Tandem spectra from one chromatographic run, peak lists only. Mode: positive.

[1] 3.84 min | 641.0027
- [138.993,815]
- [216.127,792]
- [238.984,792]
- [269.094,945]
- [270.853,745]
- [331.208,709]
- [363.114,698]
- [481.003,698]
- [482.719,698]
- [514.062,934]
- [518.012,1005]
- [540.005,828]
- [581.983,815]
- [582.019,839]
- [602.020,9999]
- [603.037,1761]
- [619.979,756]
- [622.062,815]

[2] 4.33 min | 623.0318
- [287.946,509]
- [289.945,555]
- [331.952,1229]
- [351.960,917]
- [353.953,533]
- [393.969,2137]
- [395.966,493]
- [413.976,1485]
- [415.972,1432]
- [455.986,1947]
- [457.986,627]
- [475.993,2414]
- [477.987,3834]
- [478.984,478]
- [540.005,9999]
- [541.008,1266]
- [558.015,3275]
- [623.034,9894]

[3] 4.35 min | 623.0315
- [287.947,441]
- [289.943,624]
- [291.941,490]
- [331.952,1263]
- [351.958,829]
- [353.953,462]
- [393.969,2088]
- [395.964,450]
- [413.977,1584]
- [415.971,1537]
- [455.985,1778]
- [457.982,673]
- [475.992,2291]
- [477.988,3843]
- [540.005,9999]
- [541.010,1145]
- [558.016,3063]
- [623.032,9495]

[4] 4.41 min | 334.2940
- [95.093,497]
- [106.053,763]
- [114.092,720]
- [123.103,497]
- [132.105,1423]
- [145.057,532]
- [146.119,3610]
- [184.200,918]
- [188.073,514]
- [191.021,523]
- [228.227,1449]
- [243.039,489]
- [249.018,592]
- [272.255,9999]
- [273.259,1449]
- [293.081,540]
- [313.150,532]
- [334.294,4580]

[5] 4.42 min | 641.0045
- [176.953,915]
- [308.986,1179]
- [333.023,860]
- [375.961,790]
- [479.980,735]
- [490.993,763]
- [504.808,818]
- [516.810,901]
- [544.934,804]
- [602.025,9999]
- [603.009,1761]
- [604.028,1068]
- [641.005,929]

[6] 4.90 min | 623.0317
- [287.945,501]
- [289.943,862]
- [329.957,708]
- [331.952,1150]
- [351.960,749]
- [353.956,661]
- [393.970,2113]
- [413.975,1508]
- [415.972,1442]
- [455.986,2050]
- [457.985,661]
- [475.992,2303]
- [477.987,3888]
- [478.984,566]
- [540.005,9999]
- [541.007,1221]
- [558.016,3603]
- [623.031,9878]

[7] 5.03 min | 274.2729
- [100.079,595]
- [102.096,409]
- [106.090,879]
- [169.942,97]
- [172.084,92]
- [197.129,93]
- [212.238,428]
- [213.238,95]
- [224.247,93]
- [230.246,420]
- [254.247,3105]
- [255.223,152]
- [255.252,1101]
- [256.262,2012]
- [257.265,309]
- [258.269,103]
- [272.258,662]
- [274.272,9999]

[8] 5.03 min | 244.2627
- [124.089,609]
- [195.090,489]
- [226.211,544]
- [226.254,1429]
- [244.260,9999]

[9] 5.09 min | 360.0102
- [99.992,499]
- [102.093,425]
- [114.091,623]
- [146.116,550]
- [161.065,477]
- [209.070,704]
- [212.235,1056]
- [245.929,454]
- [256.233,961]
- [256.263,5273]
- [258.057,462]
- [269.113,440]
- [271.219,601]
- [277.142,484]
- [300.233,477]
- [300.286,9999]
- [301.288,528]
- [339.226,550]

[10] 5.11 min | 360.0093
- [97.107,934]
- [102.100,1216]
- [106.056,2353]
- [107.937,788]
- [109.108,833]
- [123.045,732]
- [123.125,799]
- [146.120,1476]
- [169.986,766]
- [174.118,1092]
- [181.163,957]
- [212.237,3232]
- [256.265,7455]
- [271.233,1431]
- [300.289,9999]
- [301.283,1476]
- [340.242,1070]
- [341.250,912]

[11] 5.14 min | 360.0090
- [106.047,1001]
- [107.094,1142]
- [143.094,1406]
- [151.150,1142]
- [156.113,949]
- [182.831,1107]
- [212.241,1775]
- [213.241,949]
- [256.266,8188]
- [257.267,1617]
- [271.231,1442]
- [272.969,1247]
- [300.291,9999]
- [300.928,1142]
- [321.166,1001]
- [333.147,1564]
- [341.245,1529]
- [358.269,1107]

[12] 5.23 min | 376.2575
- [125.072,518]
- [149.005,256]
- [149.133,228]
- [179.023,237]
- [208.144,1103]
- [209.128,3003]
- [210.134,373]
- [218.128,878]
- [219.117,499]
- [275.173,1165]
- [276.183,407]
- [292.201,3237]
- [293.187,1686]
- [294.184,256]
- [302.183,3466]
- [303.193,804]
- [358.249,271]
- [376.257,9999]

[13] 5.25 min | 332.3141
- [99.028,511]
- [102.096,1045]
- [133.107,447]
- [146.126,479]
- [151.020,455]
- [155.066,511]
- [182.979,487]
- [191.027,479]
- [209.062,503]
- [218.866,471]
- [270.278,9999]
- [271.284,3376]
- [279.105,471]
- [279.262,559]
- [311.193,471]
- [314.280,495]
- [314.320,575]
- [332.313,5722]

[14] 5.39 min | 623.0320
- [287.945,678]
- [289.942,719]
- [291.938,570]
- [331.952,1472]
- [351.960,825]
- [353.951,508]
- [393.970,2447]
- [395.965,518]
- [413.976,1515]
- [415.969,1393]
- [455.988,2030]
- [457.981,619]
- [475.992,2315]
- [477.989,4174]
- [540.005,9999]
- [541.011,1268]
- [558.017,3487]
- [623.033,9625]

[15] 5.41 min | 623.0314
- [289.942,1085]
- [291.935,595]
- [331.952,1621]
- [351.959,1154]
- [353.954,502]
- [373.963,500]
- [393.969,2604]
- [395.966,496]
- [413.976,1651]
- [415.972,1482]
- [455.987,2054]
- [457.981,661]
- [475.993,2106]
- [477.988,3980]
- [540.006,9999]
- [541.009,1285]
- [558.016,3688]
- [623.031,9362]

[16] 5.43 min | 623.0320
- [287.944,487]
- [289.940,646]
- [331.952,1307]
- [351.960,963]
- [353.954,471]
- [373.961,474]
- [393.970,2442]
- [413.975,1573]
- [415.972,1628]
- [455.987,2155]
- [457.979,722]
- [475.993,2335]
- [477.988,4179]
- [478.985,605]
- [540.005,9999]
- [541.006,1157]
- [558.016,3248]
- [623.032,9262]

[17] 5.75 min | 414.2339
- [119.087,1234]
- [127.082,445]
- [142.987,464]
- [143.070,425]
- [163.123,431]
- [178.980,445]
- [322.210,418]
- [329.167,511]
- [331.210,1167]
- [337.005,445]
- [344.917,398]
- [353.151,518]
- [354.328,385]
- [355.171,478]
- [357.147,537]
- [396.224,4379]
- [397.224,903]
- [414.232,9999]

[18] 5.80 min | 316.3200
- [102.094,689]
- [106.090,1023]
- [132.099,786]
- [135.038,285]
- [184.903,296]
- [186.112,291]
- [202.953,291]
- [250.937,345]
- [254.282,431]
- [256.263,3984]
- [257.262,582]
- [272.292,582]
- [273.140,312]
- [293.082,361]
- [298.303,1411]
- [299.313,511]
- [300.304,323]
- [316.319,9999]

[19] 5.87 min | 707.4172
- [101.076,1354]
- [102.057,2012]
- [115.090,5932]
- [187.143,1231]
- [198.125,5302]
- [226.119,9999]
- [231.097,2236]
- [309.153,2340]
- [327.167,2734]
- [350.204,1231]
- [351.209,1278]
- [368.277,4248]
- [369.279,1456]
- [482.356,1334]
- [558.304,2641]
- [576.317,1514]
- [607.301,1231]
- [644.019,1260]

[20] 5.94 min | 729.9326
- [115.090,3442]
- [129.066,1155]
- [153.105,907]
- [169.137,1175]
- [187.145,1247]
- [198.120,1227]
- [209.091,1608]
- [226.118,9999]
- [227.124,1969]
- [231.098,1897]
- [244.125,1124]
- [282.276,1804]
- [327.159,2010]
- [384.306,938]
- [394.294,845]
- [412.305,3928]
- [526.383,969]
- [558.286,1165]

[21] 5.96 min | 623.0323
- [289.943,790]
- [291.940,557]
- [331.952,1148]
- [333.947,607]
- [351.959,1067]
- [353.954,608]
- [393.969,2513]
- [395.963,554]
- [413.976,1696]
- [415.972,1691]
- [455.988,2270]
- [475.993,2367]
- [477.989,3864]
- [540.006,9999]
- [541.005,1130]
- [558.018,3504]
- [559.020,628]
- [623.032,8437]

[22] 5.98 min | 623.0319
- [289.944,916]
- [291.939,577]
- [329.954,446]
- [331.953,1251]
- [333.948,463]
- [351.958,1174]
- [353.954,514]
- [393.970,2535]
- [413.974,1461]
- [415.970,1426]
- [455.987,2061]
- [457.982,818]
- [475.992,2576]
- [477.988,4114]
- [540.005,9999]
- [541.007,1140]
- [558.018,3123]
- [623.032,9067]

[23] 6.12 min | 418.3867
- [102.094,915]
- [114.096,233]
- [146.122,357]
- [176.126,235]
- [194.135,384]
- [268.300,483]
- [294.314,266]
- [312.323,9550]
- [313.329,2441]
- [314.323,262]
- [356.349,4502]
- [357.352,793]
- [400.376,1371]
- [401.373,269]
- [418.385,9999]

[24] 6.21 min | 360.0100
- [162.996,571]
- [181.093,505]
- [182.141,562]
- [184.108,609]
- [264.978,609]
- [266.981,857]
- [277.166,514]
- [298.309,629]
- [299.161,771]
- [300.145,581]
- [315.129,724]
- [317.179,638]
- [339.350,1105]
- [353.101,552]
- [357.303,991]
- [357.356,9999]
- [358.312,676]
- [358.354,2324]

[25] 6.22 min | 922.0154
- [268.110,229]
- [301.176,220]
- [307.086,279]
- [315.144,291]
- [348.227,225]
- [369.002,233]
- [382.975,279]
- [433.260,279]
- [491.965,241]
- [500.824,220]
- [565.961,424]
- [644.017,1835]
- [645.007,503]
- [667.385,241]
- [677.975,387]
- [789.982,395]
- [922.016,9999]

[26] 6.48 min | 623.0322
- [125.995,482]
- [289.943,808]
- [290.928,541]
- [291.939,509]
- [331.953,1094]
- [351.958,1015]
- [373.961,514]
- [393.969,2384]
- [413.974,1815]
- [415.971,1449]
- [455.986,2035]
- [457.979,821]
- [475.993,2545]
- [477.987,4251]
- [540.005,9999]
- [541.004,999]
- [558.015,3762]
- [623.031,7877]

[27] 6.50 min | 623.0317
- [289.943,760]
- [290.927,515]
- [291.938,534]
- [331.953,1357]
- [351.958,1136]
- [373.964,515]
- [393.970,2340]
- [395.971,491]
- [413.975,1735]
- [415.971,1589]
- [455.985,2152]
- [457.983,643]
- [475.991,2511]
- [477.988,4316]
- [540.005,9999]
- [541.008,1115]
- [558.016,3330]
- [623.033,8833]

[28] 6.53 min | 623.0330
- [287.945,526]
- [289.943,1019]
- [291.940,519]
- [331.953,1063]
- [351.957,772]
- [353.954,541]
- [393.972,2405]
- [395.962,516]
- [413.974,1800]
- [415.969,1445]
- [455.988,2146]
- [457.988,750]
- [475.993,2948]
- [477.988,3714]
- [540.007,9999]
- [541.007,1174]
- [558.017,3405]
- [623.033,8001]

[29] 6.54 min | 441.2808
- [161.954,612]
- [177.005,592]
- [184.995,583]
- [185.044,9999]
- [186.045,1350]
- [189.020,981]
- [213.072,660]
- [221.107,563]
- [237.025,553]
- [382.395,553]
- [391.063,660]
- [441.281,3506]

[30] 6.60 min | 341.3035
- [95.089,2690]
- [97.104,549]
- [106.054,9999]
- [107.091,549]
- [109.103,2221]
- [131.110,565]
- [174.193,848]
- [185.207,711]
- [202.173,565]
- [230.247,2164]
- [231.252,517]
- [252.259,1422]
- [280.230,517]
- [280.266,994]
- [326.267,1494]
- [327.242,622]
- [339.284,912]
- [341.299,1922]

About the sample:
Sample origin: Bacillus subtilis
MS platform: maXis
Strain: EA-CB0015
Genotype: morphotype T
Title: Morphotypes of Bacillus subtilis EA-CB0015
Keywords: Bacillus subtilis, Morphotype B. subtilis
